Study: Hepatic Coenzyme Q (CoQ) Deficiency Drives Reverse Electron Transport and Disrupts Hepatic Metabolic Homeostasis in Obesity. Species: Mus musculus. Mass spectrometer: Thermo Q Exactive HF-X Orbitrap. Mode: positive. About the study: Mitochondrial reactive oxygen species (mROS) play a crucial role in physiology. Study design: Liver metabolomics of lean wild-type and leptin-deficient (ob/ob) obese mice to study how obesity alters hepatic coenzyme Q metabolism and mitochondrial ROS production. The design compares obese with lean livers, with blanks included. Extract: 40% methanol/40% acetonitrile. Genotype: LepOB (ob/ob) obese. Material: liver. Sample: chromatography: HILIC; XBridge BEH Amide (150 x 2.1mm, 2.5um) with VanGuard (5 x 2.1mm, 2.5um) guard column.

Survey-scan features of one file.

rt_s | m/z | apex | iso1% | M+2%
76 | 744.555 | 2.8e5 | 48 | -
78 | 734.571 | 1.3e6 | 46 | -
78 | 238.166 | 6.0e5 | 18 | 36
79 | 221.111 | 1.0e8 | 13 | -
79 | 497.344 | 2.2e6 | - | -
79 | 703.576 | 1.7e6 | 46 | -
79 | 520.341 | 1.7e6 | - | -
79 | 398.327 | 1.2e6 | - | -
79 | 180.979 | 1.0e6 | 12 | -
79 | 482.325 | 7.0e5 | - | -
79 | 222.111 | 6.7e5 | - | -
79 | 546.355 | 6.2e5 | - | -
79 | 544.340 | 5.9e5 | - | -
79 | 503.136 | 5.3e5 | 30 | -
79 | 518.322 | 4.5e5 | - | -
79 | 370.296 | 3.7e5 | - | -
79 | 372.311 | 2.3e5 | - | -
80 | 262.079 | 6.1e5 | - | -
80 | 222.108 | 6.0e5 | - | -
80 | 254.094 | 5.7e5 | 14 | 58
80 | 242.103 | 4.7e5 | - | -
80 | 255.981 | 2.9e5 | - | -
80 | 112.979 | 2.4e5 | - | -
80 | 104.108 | 2.4e5 | - | -
81 | 140.002 | 1.8e7 | 4 | 1
81 | 181.029 | 6.7e6 | 7 | 1
81 | 98.976 | 2.7e6 | - | -
81 | 200.023 | 2.5e6 | 7 | 1
81 | 261.131 | 2.2e6 | 10 | -
81 | 305.157 | 1.5e6 | 11 | -
81 | 158.013 | 1.4e6 | 5 | -
81 | 297.991 | 9.0e5 | - | -
81 | 165.051 | 8.7e5 | 8 | 16
81 | 256.965 | 7.7e5 | - | -
81 | 349.183 | 5.9e5 | 16 | -
81 | 124.025 | 5.7e5 | - | -
81 | 338.968 | 5.6e5 | 12 | -
81 | 388.254 | 4.3e5 | 14 | -
81 | 143.995 | 3.7e5 | - | -
81 | 199.001 | 3.4e5 | - | -
81 | 157.975 | 2.7e5 | - | -
81 | 246.066 | 2.7e5 | - | -
81 | 393.210 | 2.5e5 | - | -
81 | 221.051 | 2.3e5 | - | -
81 | 158.973 | 2.1e5 | - | -
83 | 158.997 | 5.9e5 | - | -
83 | 238.033 | 3.9e5 | 18 | -
83 | 222.005 | 3.5e5 | - | -
83 | 520.125 | 3.4e5 | - | -
84 | 260.081 | 1.7e6 | 15 | -
84 | 904.592 | 6.7e5 | 60 | 17
84 | 104.993 | 4.7e5 | - | -
84 | 329.030 | 3.7e5 | 15 | 24
84 | 218.034 | 2.7e5 | - | -
87 | 522.123 | 2.6e5 | 34 | 35
88 | 242.076 | 3.3e5 | - | -
90 | 262.982 | 8.0e5 | - | -
90 | 104.993 | 7.4e5 | - | -
90 | 343.046 | 5.0e5 | - | -
90 | 173.079 | 4.5e5 | - | -
90 | 324.059 | 4.0e5 | - | -
94 | 327.032 | 4.9e5 | - | -
98 | 114.092 | 1.9e6 | - | -
98 | 104.993 | 8.7e5 | 3 | -
98 | 103.956 | 7.0e5 | - | -
98 | 173.079 | 4.9e5 | - | -
99 | 144.982 | 3.3e6 | - | -
99 | 146.980 | 1.5e6 | - | -
101 | 165.051 | 2.6e5 | - | -
102 | 240.079 | 8.9e5 | 15 | -
103 | 171.149 | 8.5e5 | - | -
106 | 144.982 | 3.0e6 | - | -
106 | 146.980 | 1.4e6 | - | -
108 | 114.092 | 2.0e6 | - | -
108 | 104.993 | 8.4e5 | - | -
110 | 806.570 | 2.5e7 | 50 | -
110 | 784.586 | 1.9e7 | 48 | -
110 | 782.570 | 1.8e7 | 45 | -
110 | 496.340 | 1.4e7 | 26 | -
110 | 524.371 | 1.3e7 | 27 | -
110 | 834.601 | 1.3e7 | 53 | 15
110 | 426.358 | 8.3e6 | 26 | -
110 | 832.585 | 4.2e6 | 56 | -
110 | 780.554 | 4.0e6 | 47 | -
110 | 520.340 | 3.0e6 | 28 | -
110 | 522.356 | 2.8e6 | 26 | -
110 | 412.321 | 2.6e6 | 25 | -
110 | 400.342 | 2.2e6 | 24 | -
110 | 756.555 | 2.1e6 | 48 | -
110 | 428.373 | 2.0e6 | 26 | -
110 | 398.327 | 1.8e6 | 24 | -
110 | 732.554 | 1.6e6 | 49 | -
110 | 454.389 | 1.5e6 | 27 | -
110 | 424.342 | 1.2e6 | - | -
110 | 804.554 | 1.1e6 | 48 | -
110 | 546.354 | 7.8e5 | 28 | -
110 | 370.295 | 7.6e5 | - | -
110 | 544.340 | 7.4e5 | - | -
110 | 830.570 | 6.3e5 | 63 | -
110 | 518.322 | 5.6e5 | - | -
110 | 772.586 | 5.5e5 | 40 | -
110 | 568.340 | 5.3e5 | - | -
110 | 205.134 | 3.3e5 | - | -
110 | 482.325 | 3.3e5 | - | -
110 | 454.293 | 3.1e5 | - | -
110 | 730.539 | 3.0e5 | - | -
110 | 796.586 | 2.7e5 | 67 | -
110 | 778.538 | 2.6e5 | 41 | -
110 | 820.585 | 2.6e5 | 70 | 23
110 | 798.601 | 2.3e5 | 31 | -
110 | 256.300 | 2.2e5 | - | -
112 | 786.601 | 3.7e7 | 45 | 20
112 | 758.570 | 3.5e7 | 46 | -
112 | 760.585 | 2.5e7 | 44 | 11
112 | 810.601 | 2.1e7 | 52 | -
112 | 812.617 | 1.2e7 | 51 | 12
112 | 768.554 | 2.9e6 | 47 | 13
112 | 703.575 | 2.6e6 | 42 | 8
112 | 764.523 | 2.3e6 | 46 | -
112 | 734.570 | 1.9e6 | 45 | 11
112 | 904.591 | 1.7e6 | 56 | 17
112 | 766.540 | 1.1e6 | 52 | -
112 | 740.523 | 8.2e5 | 43 | -
112 | 792.555 | 7.9e5 | 55 | 18
112 | 790.539 | 6.2e5 | 50 | -
112 | 184.073 | 5.4e5 | - | -
112 | 744.555 | 5.0e5 | 39 | -
112 | 731.607 | 4.3e5 | 36 | -
112 | 742.540 | 4.2e5 | 46 | -
112 | 253.101 | 4.0e5 | - | -
112 | 716.523 | 3.5e5 | 53 | -
112 | 627.535 | 3.4e5 | - | -
112 | 828.552 | 3.1e5 | 55 | -
112 | 628.538 | 2.3e5 | - | -
112 | 876.560 | 2.3e5 | 44 | 29
112 | 774.602 | 2.3e5 | 52 | -
112 | 887.565 | 2.1e5 | 54 | -
112 | 746.606 | 2.1e5 | 52 | -
113 | 173.079 | 8.2e5 | - | -
113 | 813.685 | 7.9e5 | 46 | 14
113 | 151.097 | 6.0e5 | - | -
113 | 836.544 | 4.6e5 | 52 | 16
113 | 250.094 | 2.5e5 | - | -
114 | 146.980 | 1.7e6 | - | -
114 | 133.086 | 3.4e5 | - | -
115 | 144.982 | 3.7e6 | - | -
117 | 533.326 | 1.3e6 | 26 | 5
117 | 288.217 | 6.3e5 | 13 | -
117 | 516.299 | 2.2e5 | 27 | -
118 | 114.092 | 2.0e6 | - | -
118 | 158.013 | 1.1e6 | - | -
118 | 104.993 | 1.1e6 | - | -
118 | 128.954 | 3.7e5 | - | -
118 | 141.005 | 2.8e5 | - | -
118 | 121.966 | 2.4e5 | - | -
119 | 130.159 | 3.1e5 | 9 | -
122 | 175.048 | 4.9e5 | - | -
122 | 153.066 | 4.8e5 | - | -
122 | 165.051 | 3.3e5 | - | -
126 | 103.956 | 8.9e5 | 2 | -
126 | 198.989 | 2.8e5 | - | -
130 | 181.033 | 2.3e5 | - | -
132 | 262.982 | 8.4e5 | - | -
132 | 186.996 | 3.6e5 | - | -
133 | 104.993 | 1.3e6 | - | -
133 | 199.001 | 2.3e5 | - | -
136 | 217.105 | 6.4e6 | 9 | -
137 | 261.131 | 3.7e6 | 10 | -
137 | 414.131 | 3.3e6 | 21 | 29
137 | 159.008 | 9.0e5 | 3 | -
137 | 200.034 | 5.4e5 | 5 | -
137 | 436.113 | 5.4e5 | 20 | 29
137 | 219.040 | 4.1e5 | - | -
137 | 349.183 | 3.5e5 | 16 | -
137 | 241.011 | 3.0e5 | - | -
137 | 177.018 | 2.6e5 | - | -
141 | 179.035 | 6.6e5 | 4 | 44
143 | 233.915 | 5.8e5 | 14 | 86
143 | 186.009 | 4.3e5 | 6 | 39
144 | 144.982 | 5.6e6 | 4 | 46
144 | 260.186 | 1.1e6 | 11 | -
144 | 128.954 | 6.9e5 | - | -
144 | 121.967 | 5.6e5 | - | -
144 | 105.954 | 4.4e5 | - | -
144 | 123.965 | 2.5e5 | - | -
150 | 158.013 | 1.4e6 | - | -
151 | 173.079 | 2.5e6 | 6 | 1
152 | 136.062 | 9.0e5 | 5 | -
155 | 268.104 | 5.5e6 | 10 | 1
155 | 88.076 | 3.7e5 | - | -
157 | 80.949 | 2.1e5 | - | -
161 | 114.067 | 1.3e6 | 4 | -
162 | 137.046 | 9.1e5 | 5 | 2
163 | 305.157 | 1.4e6 | - | -
163 | 156.984 | 6.1e5 | 4 | 34
163 | 115.958 | 3.7e5 | - | -
173 | 400.116 | 2.3e6 | 19 | 30
173 | 422.098 | 3.2e5 | 17 | 29
176 | 203.015 | 2.8e5 | - | -
179 | 246.170 | 5.7e5 | - | -
